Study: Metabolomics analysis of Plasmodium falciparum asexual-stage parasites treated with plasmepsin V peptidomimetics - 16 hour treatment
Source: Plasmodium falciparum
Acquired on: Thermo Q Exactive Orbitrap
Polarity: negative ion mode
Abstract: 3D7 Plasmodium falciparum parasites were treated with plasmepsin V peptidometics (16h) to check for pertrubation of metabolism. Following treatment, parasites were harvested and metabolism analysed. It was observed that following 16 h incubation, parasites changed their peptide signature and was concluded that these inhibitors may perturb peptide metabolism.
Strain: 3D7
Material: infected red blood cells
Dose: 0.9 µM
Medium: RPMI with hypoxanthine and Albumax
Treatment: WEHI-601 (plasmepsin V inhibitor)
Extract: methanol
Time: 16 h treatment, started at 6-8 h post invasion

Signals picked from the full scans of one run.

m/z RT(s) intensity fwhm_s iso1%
114.020 908 1.5e5 19 -
116.946 908 1.1e5 16 -
506.827 908 9.4e4 13 -
160.927 908 7.5e4 10 -
226.967 908 7.0e4 12 -
116.977 908 6.5e4 6 -
160.968 908 5.5e4 8 -
222.885 908 5.5e4 27 -
132.044 908 5.1e4 16 -
706.740 908 4.9e4 8 -
247.039 908 4.8e4 9 -
368.915 909 9.9e4 15 -
583.383 909 9.4e4 13 -
149.046 909 6.1e4 14 -
247.984 909 6.1e4 15 -
544.782 909 5.0e4 12 -
357.105 909 4.3e4 11 -
210.029 910 1.1e5 12 -
444.827 910 7.4e4 14 -
606.783 910 6.1e4 11 -
95.025 910 4.9e4 14 -
298.070 910 4.9e4 11 -
362.881 911 7.4e4 12 -
270.957 911 4.6e4 14 -
644.031 912 7.5e4 15 -
171.000 912 7.3e4 15 -
520.755 913 4.6e4 7 -
302.534 914 9.0e4 14 -
346.056 914 8.2e4 15 -
456.750 914 7.1e4 5 -
876.556 914 6.1e4 15 -
116.974 915 1.4e5 4 -
116.943 915 9.9e4 4 -
563.935 915 5.0e4 6 -
501.934 916 5.5e4 15 -
298.994 918 2.8e5 13 11
463.978 918 2.6e5 18 14
258.038 918 1.1e5 13 -
296.978 919 1.6e5 15 -
396.935 919 8.4e4 13 -
